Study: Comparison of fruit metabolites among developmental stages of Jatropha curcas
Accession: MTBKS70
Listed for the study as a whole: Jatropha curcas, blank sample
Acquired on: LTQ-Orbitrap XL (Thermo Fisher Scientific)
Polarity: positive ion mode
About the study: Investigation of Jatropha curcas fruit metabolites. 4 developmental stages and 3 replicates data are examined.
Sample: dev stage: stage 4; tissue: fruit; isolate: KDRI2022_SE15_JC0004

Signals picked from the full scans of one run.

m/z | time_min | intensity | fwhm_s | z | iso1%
307.102 | 17.13 | 4.8e4 | 10 | - | -
673.340 | 17.16 | 2.0e5 | 7 | 1 | 35
206.094 | 17.16 | 1.4e5 | 7 | - | -
361.149 | 17.16 | 1.3e5 | 8 | - | -
421.129 | 17.16 | 1.1e5 | 8 | - | -
157.084 | 17.16 | 8.6e4 | 10 | - | -
1157.314 | 17.16 | 8.5e4 | 10 | 1 | 35
404.182 | 17.19 | 3.7e5 | 8 | 1 | 22
281.113 | 17.19 | 1.3e5 | 8 | - | -
1217.363 | 17.19 | 5.1e4 | 7 | 1 | 87
205.065 | 17.19 | 4.9e4 | 6 | - | -
205.092 | 17.22 | 5.1e5 | 10 | - | -
205.106 | 17.22 | 2.9e5 | 10 | - | -
205.087 | 17.22 | 2.7e5 | 6 | - | -
803.251 | 17.22 | 2.0e5 | 8 | 1 | 29
205.083 | 17.22 | 1.6e5 | 8 | - | -
205.088 | 17.22 | 1.5e5 | 11 | - | -
731.339 | 17.22 | 1.0e5 | 6 | - | -
332.149 | 17.22 | 7.4e4 | 8 | - | -
206.104 | 17.22 | 7.1e4 | 10 | - | -
595.375 | 17.22 | 6.9e4 | 11 | 1 | 34
205.081 | 17.22 | 6.5e4 | 6 | - | -
339.192 | 17.22 | 6.3e4 | 6 | - | -
1005.169 | 17.22 | 6.0e4 | 10 | 1 | 52
159.092 | 17.22 | 5.2e4 | 10 | - | -
199.246 | 17.22 | 4.5e4 | 33 | - | -
206.095 | 17.24 | 5.1e5 | 6 | 1 | 13
476.260 | 17.24 | 2.3e5 | 10 | 1 | 20
231.170 | 17.24 | 2.0e5 | 10 | - | -
130.065 | 17.24 | 1.0e5 | 8 | 1 | 14
167.013 | 17.24 | 8.2e4 | 20 | - | -
321.066 | 17.24 | 7.3e4 | 6 | - | -
146.060 | 17.24 | 6.2e4 | 8 | - | -
263.142 | 17.24 | 6.0e4 | 8 | - | -
188.077 | 17.24 | 5.1e4 | 8 | - | -
1305.787 | 17.24 | 4.8e4 | 8 | 1 | 110
649.297 | 17.27 | 2.2e5 | 7 | 1 | 39
188.075 | 17.27 | 9.9e4 | 7 | - | -
283.119 | 17.27 | 6.3e4 | 8 | 3 | 41
424.175 | 17.27 | 6.3e4 | 7 | - | -
300.202 | 17.30 | 1.8e5 | 8 | 1 | 11
265.143 | 17.30 | 1.5e5 | 8 | - | -
283.175 | 17.30 | 1.1e5 | 8 | - | -
851.236 | 17.30 | 8.1e4 | 7 | - | -
427.197 | 17.30 | 6.3e4 | 7 | - | -
742.213 | 17.30 | 4.8e4 | 8 | - | -
803.288 | 17.32 | 3.9e5 | 8 | 1 | 45
328.233 | 17.32 | 3.0e5 | 8 | 1 | 11
689.183 | 17.32 | 1.6e5 | 8 | 1 | 43
431.286 | 17.32 | 5.9e4 | 9 | - | -
477.124 | 17.32 | 5.6e4 | 9 | - | -
462.234 | 17.32 | 5.5e4 | 7 | - | -
597.182 | 17.32 | 5.2e4 | 9 | - | -
664.172 | 17.32 | 4.9e4 | 7 | - | -
616.224 | 17.35 | 3.5e5 | 9 | 1 | 24
315.071 | 17.35 | 2.9e5 | 9 | 1 | 11
437.144 | 17.35 | 2.6e5 | 9 | 1 | 26
502.119 | 17.35 | 2.3e5 | 9 | 1 | 23
467.082 | 17.35 | 9.9e4 | 9 | 1 | 32
485.093 | 17.35 | 7.7e4 | 9 | - | -
235.185 | 17.35 | 6.5e4 | 60 | - | -
333.082 | 17.35 | 6.2e4 | 9 | - | -
887.261 | 17.35 | 5.3e4 | 7 | - | -
102.090 | 17.35 | 5.1e4 | 14 | - | -
204.087 | 17.38 | 1.6e5 | 11 | - | -
411.701 | 17.38 | 9.0e4 | 27 | - | -
299.076 | 17.38 | 4.5e4 | 14 | - | -
269.102 | 17.41 | 1.7e5 | 9 | - | -
677.208 | 17.41 | 1.4e5 | 11 | 1 | 30
281.113 | 17.41 | 1.2e5 | 9 | 1 | 16
470.184 | 17.41 | 1.2e5 | 7 | - | -
694.234 | 17.41 | 7.4e4 | 11 | 1 | 42
1146.148 | 17.41 | 4.9e4 | 7 | 1 | 68
959.100 | 17.44 | 1.7e5 | 9 | 1 | 43
743.203 | 17.44 | 1.7e5 | 12 | 1 | 36
556.148 | 17.47 | 4.5e5 | 9 | 1 | 21
649.114 | 17.47 | 8.2e4 | 9 | - | -
399.201 | 17.47 | 6.2e4 | 7 | - | -
1006.137 | 17.50 | 5.1e5 | 11 | 1 | 45
331.102 | 17.50 | 4.3e5 | 9 | 1 | 17
1301.336 | 17.50 | 9.9e4 | 11 | 1 | 90
1013.272 | 17.50 | 9.0e4 | 11 | - | -
300.192 | 17.50 | 7.2e4 | 17 | - | -
329.565 | 17.50 | 6.8e4 | 13 | - | -
534.546 | 17.50 | 5.9e4 | 11 | 2 | 41
1157.293 | 17.50 | 5.3e4 | 7 | - | -
507.038 | 17.50 | 5.2e4 | 11 | - | -
1099.487 | 17.50 | 4.9e4 | 9 | 1 | 104
617.106 | 17.50 | 4.5e4 | 11 | - | -
1011.092 | 17.50 | 4.4e4 | 11 | 1 | 63
236.059 | 17.53 | 1.3e5 | 9 | - | -
1013.069 | 17.53 | 4.9e4 | 9 | 1 | 46
398.202 | 17.56 | 2.2e5 | 9 | 1 | 19
278.114 | 17.56 | 1.2e5 | 8 | - | -
346.150 | 17.56 | 5.5e4 | 8 | - | -
177.034 | 17.60 | 4.8e5 | 41 | - | -
273.076 | 17.60 | 3.1e5 | 8 | 1 | 19
1258.158 | 17.60 | 3.0e5 | 11 | 1 | 49
417.118 | 17.60 | 2.0e5 | 8 | - | -
505.092 | 17.60 | 8.3e4 | 8 | - | -
869.250 | 17.60 | 4.5e4 | 6 | - | -
278.068 | 17.60 | 4.4e4 | 8 | - | -
659.197 | 17.63 | 7.3e4 | 10 | 1 | 23
263.152 | 17.63 | 5.5e4 | 8 | - | -
358.197 | 17.63 | 5.1e4 | 15 | - | -
440.192 | 17.63 | 5.0e4 | 8 | - | -
395.113 | 17.66 | 1.8e5 | 10 | - | -
363.105 | 17.66 | 8.7e4 | 10 | - | -
127.075 | 17.66 | 4.6e4 | 12 | - | -
325.149 | 17.69 | 3.5e5 | 10 | 1 | 14
117.091 | 17.69 | 1.3e5 | 10 | - | -
347.131 | 17.69 | 1.2e5 | 10 | - | -
442.758 | 17.69 | 1.1e5 | 10 | - | -
275.121 | 17.69 | 8.4e4 | 10 | - | -
1152.347 | 17.69 | 7.5e4 | 10 | 1 | 50
349.107 | 17.69 | 6.4e4 | 10 | - | -
316.223 | 17.69 | 5.6e4 | 8 | - | -
202.565 | 17.69 | 5.6e4 | 8 | - | -
370.207 | 17.69 | 4.9e4 | 8 | - | -
395.723 | 17.73 | 2.2e5 | 8 | 2 | 31
395.973 | 17.73 | 2.0e5 | 8 | - | -
527.629 | 17.73 | 6.6e4 | 8 | - | -
385.113 | 17.73 | 6.1e4 | 8 | - | -
485.092 | 17.73 | 5.0e4 | 10 | - | -
261.112 | 17.73 | 4.3e4 | 6 | - | -
977.111 | 17.76 | 1.9e5 | 11 | 1 | 35
611.161 | 17.76 | 1.3e5 | 8 | 1 | 30
1164.159 | 17.76 | 9.7e4 | 10 | 1 | 44
145.050 | 17.79 | 4.9e5 | 71 | - | -
817.073 | 17.79 | 2.6e5 | 23 | 1 | 46
320.124 | 17.79 | 2.5e5 | 10 | 1 | 17
639.083 | 17.82 | 3.3e5 | 12 | 1 | 29
127.039 | 17.82 | 2.2e5 | 29 | - | -
1155.277 | 17.82 | 1.0e5 | 10 | 1 | 61
257.138 | 17.82 | 1.0e5 | 10 | - | -
419.191 | 17.82 | 6.2e4 | 12 | - | -
215.013 | 17.82 | 6.0e4 | 10 | - | -
553.261 | 17.82 | 5.9e4 | 10 | - | -
699.141 | 17.82 | 5.9e4 | 8 | - | -
465.055 | 17.82 | 5.5e4 | 10 | - | -
436.218 | 17.82 | 5.4e4 | 8 | - | -
831.086 | 17.82 | 4.7e4 | 12 | 1 | 35
1004.122 | 17.85 | 3.0e5 | 25 | 1 | 44
799.063 | 17.85 | 2.7e5 | 25 | 1 | 41
467.118 | 17.85 | 2.0e5 | 8 | 1 | 23
398.202 | 17.85 | 1.7e5 | 10 | - | -
305.065 | 17.85 | 1.2e5 | 10 | - | -
430.208 | 17.85 | 1.2e5 | 8 | - | -
421.235 | 17.85 | 7.1e4 | 10 | 3 | 95
879.068 | 17.85 | 5.5e4 | 12 | - | -
187.577 | 17.85 | 5.3e4 | 8 | - | -
745.351 | 17.85 | 4.4e4 | 8 | - | -
177.034 | 17.88 | 5.1e5 | 13 | 1 | 7
205.133 | 17.88 | 2.0e5 | 10 | - | -
983.064 | 17.88 | 1.5e5 | 13 | 1 | 48
391.161 | 17.88 | 1.2e5 | 10 | - | -
1170.112 | 17.88 | 5.7e4 | 15 | 1 | 53
415.160 | 17.88 | 5.5e4 | 12 | - | -
450.197 | 17.88 | 4.4e4 | 12 | - | -
528.171 | 17.92 | 1.0e5 | 11 | - | -
545.198 | 17.92 | 8.5e4 | 8 | - | -
362.181 | 17.95 | 1.1e5 | 10 | - | -
613.176 | 17.95 | 6.7e4 | 8 | 1 | 20
295.139 | 17.98 | 4.3e5 | 9 | 1 | 16
319.097 | 17.98 | 2.5e5 | 9 | - | -
187.560 | 17.98 | 8.7e4 | 9 | - | -
464.176 | 17.98 | 6.4e4 | 9 | - | -
340.197 | 17.98 | 6.1e4 | 9 | - | -
447.150 | 17.98 | 5.2e4 | 8 | - | -
317.121 | 18.01 | 1.3e5 | 9 | - | -
163.060 | 18.01 | 1.1e5 | 17 | - | -
407.239 | 18.01 | 7.7e4 | 9 | - | -
276.171 | 18.01 | 6.7e4 | 9 | - | -
360.129 | 18.01 | 5.7e4 | 8 | - | -
333.095 | 18.01 | 5.5e4 | 9 | - | -
320.124 | 18.05 | 1.5e5 | 9 | - | -
1013.271 | 18.05 | 1.1e5 | 11 | 1 | 64
160.076 | 18.05 | 8.3e4 | 9 | - | -
312.144 | 18.05 | 6.8e4 | 8 | - | -
235.175 | 18.05 | 6.7e4 | 59 | - | -
915.110 | 18.07 | 2.5e5 | 9 | 1 | 42
398.202 | 18.07 | 1.7e5 | 11 | 1 | 18
668.109 | 18.07 | 1.4e5 | 11 | 1 | 33
137.060 | 18.07 | 9.5e4 | 9 | - | -
1102.158 | 18.07 | 8.3e4 | 9 | 1 | 41
443.154 | 18.07 | 8.0e4 | 9 | - | -
235.186 | 18.07 | 6.8e4 | 59 | - | -
195.065 | 18.07 | 5.1e4 | 6 | - | -
359.133 | 18.07 | 4.6e4 | 7 | - | -
478.192 | 18.11 | 9.8e4 | 11 | - | -
532.217 | 18.14 | 5.0e4 | 9 | - | -
134.987 | 18.17 | 1.7e5 | 21 | - | -
952.105 | 18.17 | 1.1e5 | 10 | 1 | 53
415.197 | 18.17 | 6.8e4 | 10 | 2 | 36
782.083 | 18.17 | 6.7e4 | 10 | - | -
251.034 | 18.17 | 4.6e4 | 25 | - | -
362.192 | 18.20 | 1.5e5 | 10 | - | -
545.944 | 18.20 | 8.3e4 | 103 | - | -
674.335 | 18.23 | 3.0e5 | 10 | 1 | 22
344.228 | 18.23 | 1.2e5 | 10 | 1 | 12
372.259 | 18.23 | 6.5e4 | 10 | - | -
349.650 | 18.23 | 6.3e4 | 8 | - | -
193.086 | 18.23 | 5.5e4 | 10 | - | -
415.160 | 18.23 | 4.8e4 | 8 | - | -
435.129 | 18.27 | 3.1e5 | 11 | 1 | 27
795.171 | 18.27 | 1.1e5 | 11 | 1 | 39
183.065 | 18.27 | 6.0e4 | 11 | - | -
767.176 | 18.27 | 4.6e4 | 8 | - | -
583.166 | 18.30 | 3.3e5 | 14 | 1 | 33
652.811 | 18.30 | 3.1e5 | 8 | 2 | 54
402.594 | 18.30 | 6.3e4 | 11 | 2 | 42
273.076 | 18.30 | 5.9e4 | 11 | - | -
579.150 | 18.33 | 3.7e5 | 10 | 1 | 32
957.084 | 18.33 | 2.1e5 | 10 | 1 | 37
888.293 | 18.33 | 2.0e5 | 10 | 1 | 53
565.155 | 18.33 | 7.5e4 | 16 | 1 | 25
941.230 | 18.33 | 5.9e4 | 10 | 1 | 42
1144.133 | 18.33 | 5.7e4 | 12 | 1 | 45
392.191 | 18.33 | 5.6e4 | 10 | - | -
878.440 | 18.33 | 4.5e4 | 8 | - | -
436.218 | 18.36 | 3.4e5 | 10 | 1 | 20
147.044 | 18.36 | 1.7e5 | 6 | - | -
419.191 | 18.36 | 1.5e5 | 10 | 1 | 15
443.149 | 18.36 | 9.7e4 | 8 | - | -
441.173 | 18.36 | 6.9e4 | 10 | - | -
213.112 | 18.36 | 6.0e4 | 10 | - | -
229.073 | 18.36 | 5.4e4 | 8 | - | -
403.219 | 18.36 | 5.4e4 | 8 | - | -
318.202 | 18.36 | 5.1e4 | 6 | - | -
183.031 | 18.36 | 5.0e4 | 10 | - | -
289.071 | 18.36 | 4.4e4 | 12 | - | -
397.071 | 18.39 | 1.1e5 | 10 | - | -
373.245 | 18.39 | 7.8e4 | 10 | - | -
295.165 | 18.39 | 7.3e4 | 8 | - | -
349.089 | 18.39 | 5.6e4 | 10 | - | -
983.064 | 18.43 | 2.8e5 | 13 | 1 | 48
332.218 | 18.43 | 1.7e5 | 8 | 1 | 14
1170.112 | 18.43 | 1.1e5 | 10 | 1 | 44
165.055 | 18.46 | 2.2e5 | 10 | 1 | 10
467.119 | 18.46 | 1.4e5 | 11 | 1 | 20
138.055 | 18.46 | 1.0e5 | 11 | - | -
451.124 | 18.46 | 4.6e4 | 7 | - | -
420.186 | 18.49 | 1.6e5 | 13 | 1 | 24
353.663 | 18.49 | 7.3e4 | 5 | - | -
207.102 | 18.49 | 4.5e4 | 9 | - | -
694.235 | 18.52 | 4.1e5 | 7 | 1 | 32
356.134 | 18.52 | 3.2e5 | 9 | 1 | 17
361.089 | 18.52 | 3.0e5 | 11 | 1 | 19
1006.210 | 18.52 | 2.5e5 | 11 | 1 | 51
1039.267 | 18.52 | 2.5e5 | 7 | 1 | 51
377.063 | 18.52 | 2.2e5 | 9 | 1 | 13
358.081 | 18.52 | 1.9e5 | 9 | 2 | 37
699.190 | 18.52 | 1.6e5 | 7 | 1 | 39
527.131 | 18.52 | 1.3e5 | 9 | 2 | 48
384.165 | 18.52 | 1.1e5 | 7 | - | -
383.072 | 18.52 | 1.1e5 | 11 | 1 | 11
389.217 | 18.52 | 9.9e4 | 51 | 1 | 20
979.466 | 18.52 | 8.0e4 | 11 | 2 | 95
696.182 | 18.52 | 7.3e4 | 7 | - | -
947.382 | 18.52 | 7.1e4 | 9 | 1 | 52
721.172 | 18.52 | 6.6e4 | 7 | 1 | 47
1222.341 | 18.52 | 6.2e4 | 7 | 1 | 69
677.208 | 18.52 | 5.8e4 | 7 | - | -
350.092 | 18.52 | 4.5e4 | 11 | 2 | 58
366.067 | 18.52 | 4.3e4 | 11 | - | -
455.077 | 18.52 | 4.3e4 | 11 | - | -
209.544 | 18.55 | 1.9e5 | 15 | 2 | 23
230.057 | 18.55 | 1.4e5 | 12 | 2 | 30
339.118 | 18.55 | 1.3e5 | 11 | - | -
218.549 | 18.55 | 9.5e4 | 12 | - | -
339.123 | 18.55 | 4.9e4 | 9 | - | -
147.047 | 18.55 | 4.4e4 | 9 | - | -
668.109 | 18.60 | 4.0e5 | 19 | 1 | 26
449.108 | 18.60 | 1.8e5 | 13 | 1 | 27
386.045 | 18.60 | 5.8e4 | 7 | - | -
389.239 | 18.63 | 1.1e5 | 9 | 1 | 13
257.048 | 18.63 | 5.4e4 | 9 | - | -
599.197 | 18.63 | 4.7e4 | 8 | - | -
1155.277 | 18.67 | 4.5e5 | 10 | 1 | 60
611.160 | 18.67 | 3.8e5 | 12 | 1 | 27
307.092 | 18.67 | 2.9e5 | 10 | 1 | 16
225.076 | 18.67 | 2.4e5 | 8 | - | -
404.155 | 18.67 | 1.6e5 | 10 | 1 | 13
952.105 | 18.67 | 1.5e5 | 12 | 1 | 42
487.192 | 18.67 | 8.3e4 | 10 | - | -
302.207 | 18.67 | 7.5e4 | 10 | - | -
207.065 | 18.67 | 5.3e4 | 10 | - | -
1172.303 | 18.67 | 4.5e4 | 8 | 1 | 58
453.139 | 18.70 | 4.5e4 | 10 | - | -
251.034 | 18.70 | 4.5e4 | 40 | - | -
145.050 | 18.73 | 4.0e5 | 24 | - | -
435.128 | 18.73 | 9.5e4 | 10 | - | -
445.265 | 18.73 | 7.4e4 | 8 | - | -
411.700 | 18.73 | 5.9e4 | 37 | - | -
185.081 | 18.77 | 3.0e5 | 10 | - | -
347.134 | 18.77 | 2.1e5 | 10 | 1 | 17
265.155 | 18.77 | 1.7e5 | 10 | - | -
386.123 | 18.77 | 1.0e5 | 14 | 1 | 24
404.134 | 18.77 | 8.5e4 | 10 | - | -
867.213 | 18.80 | 3.7e5 | 10 | 1 | 45
652.114 | 18.80 | 1.4e5 | 9 | 1 | 20
329.175 | 18.80 | 1.3e5 | 8 | - | -
465.066 | 18.80 | 1.0e5 | 9 | - | -
405.212 | 18.80 | 5.5e4 | 9 | - | -
193.050 | 18.80 | 5.1e4 | 8 | - | -
130.159 | 18.80 | 4.4e4 | 24 | - | -
355.102 | 18.83 | 2.3e5 | 9 | - | -
595.165 | 18.83 | 9.9e4 | 9 | - | -
261.087 | 18.83 | 8.4e4 | 9 | - | -
180.065 | 18.83 | 6.4e4 | 9 | - | -
563.933 | 18.83 | 5.8e4 | 13 | - | -
829.218 | 18.83 | 5.7e4 | 9 | 1 | 45
235.186 | 18.83 | 4.9e4 | 50 | - | -
343.175 | 18.83 | 4.7e4 | 9 | - | -
835.083 | 18.83 | 4.4e4 | 13 | - | -
130.008 | 18.86 | 2.8e5 | 168 | - | -
335.134 | 18.86 | 9.3e4 | 8 | - | -
235.175 | 18.86 | 6.4e4 | 46 | - | -
361.850 | 18.86 | 5.5e4 | 21 | 3 | 88
619.093 | 18.86 | 5.0e4 | 11 | - | -
997.079 | 18.89 | 2.1e5 | 18 | 1 | 50
475.144 | 18.89 | 1.4e5 | 9 | - | -
1184.127 | 18.89 | 1.0e5 | 15 | 1 | 45
492.171 | 18.89 | 7.1e4 | 9 | - | -
307.102 | 18.89 | 6.9e4 | 9 | - | -
299.112 | 18.89 | 6.2e4 | 8 | - | -
1162.143 | 18.89 | 4.4e4 | 15 | - | -
307.092 | 18.92 | 2.5e5 | 9 | - | -
975.094 | 18.92 | 8.2e4 | 15 | 1 | 38
567.171 | 18.92 | 6.0e4 | 11 | - | -
412.202 | 18.92 | 4.9e4 | 31 | - | -
114.091 | 18.95 | 1.5e5 | 12 | - | -
272.150 | 18.95 | 1.1e5 | 9 | - | -
420.186 | 18.95 | 9.3e4 | 7 | - | -
330.565 | 18.95 | 7.4e4 | 9 | - | -
1161.293 | 18.95 | 4.6e4 | 7 | 1 | 54
245.186 | 18.98 | 1.6e5 | 9 | - | -
603.132 | 18.98 | 6.5e4 | 12 | 1 | 36
388.254 | 19.01 | 1.1e5 | 8 | - | -
877.219 | 19.01 | 6.2e4 | 8 | 1 | 57
374.144 | 19.04 | 1.3e5 | 8 | - | -
291.078 | 19.04 | 8.2e4 | 8 | - | -
469.769 | 19.04 | 6.7e4 | 7 | - | -
123.044 | 19.04 | 6.7e4 | 8 | - | -
651.129 | 19.04 | 6.3e4 | 7 | - | -
177.053 | 19.04 | 5.4e4 | 21 | - | -
1128.138 | 19.07 | 3.1e5 | 10 | 1 | 52
361.050 | 19.07 | 2.2e5 | 8 | 1 | 13
423.180 | 19.07 | 1.5e5 | 9 | 1 | 17
139.039 | 19.07 | 1.3e5 | 9 | - | -
407.055 | 19.07 | 9.1e4 | 8 | - | -
273.076 | 19.07 | 7.7e4 | 8 | - | -
206.047 | 19.07 | 7.7e4 | 8 | - | -
185.534 | 19.07 | 7.3e4 | 10 | - | -
1401.191 | 19.07 | 5.8e4 | 7 | 1 | 84
330.573 | 19.07 | 5.5e4 | 7 | - | -
235.175 | 19.07 | 5.4e4 | 46 | - | -
139.038 | 19.07 | 4.5e4 | 14 | - | -
165.055 | 19.09 | 2.7e5 | 10 | - | -
169.050 | 19.09 | 2.3e5 | 9 | - | -
344.134 | 19.09 | 1.5e5 | 7 | - | -
327.107 | 19.09 | 1.4e5 | 7 | - | -
617.186 | 19.09 | 9.9e4 | 7 | - | -
613.176 | 19.09 | 8.3e4 | 12 | 1 | 31
1006.137 | 19.09 | 5.3e4 | 19 | 1 | 32
349.089 | 19.09 | 4.9e4 | 7 | - | -
397.071 | 19.09 | 4.7e4 | 9 | - | -
819.089 | 19.12 | 1.3e5 | 16 | 1 | 40
1443.341 | 19.12 | 7.3e4 | 9 | 1 | 75
579.150 | 19.15 | 4.6e5 | 9 | 1 | 36
659.197 | 19.15 | 1.4e5 | 9 | 1 | 31
871.266 | 19.15 | 1.1e5 | 7 | 1 | 42
388.091 | 19.15 | 5.8e4 | 7 | - | -
275.124 | 19.15 | 5.7e4 | 7 | - | -
431.250 | 19.15 | 5.4e4 | 7 | - | -
439.081 | 19.18 | 5.2e5 | 9 | 1 | 20
391.100 | 19.18 | 1.2e5 | 9 | 1 | 18
761.187 | 19.18 | 1.1e5 | 7 | - | -
224.549 | 19.18 | 9.3e4 | 9 | 2 | 41
245.063 | 19.18 | 7.2e4 | 9 | 2 | 31
393.152 | 19.18 | 7.2e4 | 9 | - | -
407.074 | 19.18 | 6.7e4 | 13 | - | -
362.160 | 19.18 | 6.4e4 | 7 | - | -
754.255 | 19.18 | 6.0e4 | 7 | - | -
386.144 | 19.18 | 4.8e4 | 7 | - | -
994.972 | 19.18 | 4.4e4 | 7 | - | -
805.255 | 19.21 | 2.5e5 | 7 | 1 | 38
400.218 | 19.21 | 2.4e5 | 11 | 1 | 14
285.097 | 19.21 | 1.8e5 | 7 | - | -
195.065 | 19.21 | 1.1e5 | 11 | - | -
507.108 | 19.21 | 8.9e4 | 9 | - | -
419.134 | 19.21 | 7.9e4 | 11 | - | -
217.097 | 19.21 | 6.4e4 | 9 | - | -
413.082 | 19.21 | 5.4e4 | 9 | - | -
227.128 | 19.21 | 4.6e4 | 9 | - | -
781.384 | 19.24 | 8.0e4 | 8 | 3 | 76
193.086 | 19.24 | 4.4e4 | 8 | - | -
725.208 | 19.28 | 4.3e5 | 8 | 1 | 44
380.134 | 19.28 | 3.1e5 | 8 | 1 | 19
984.095 | 19.28 | 2.6e5 | 10 | 1 | 46
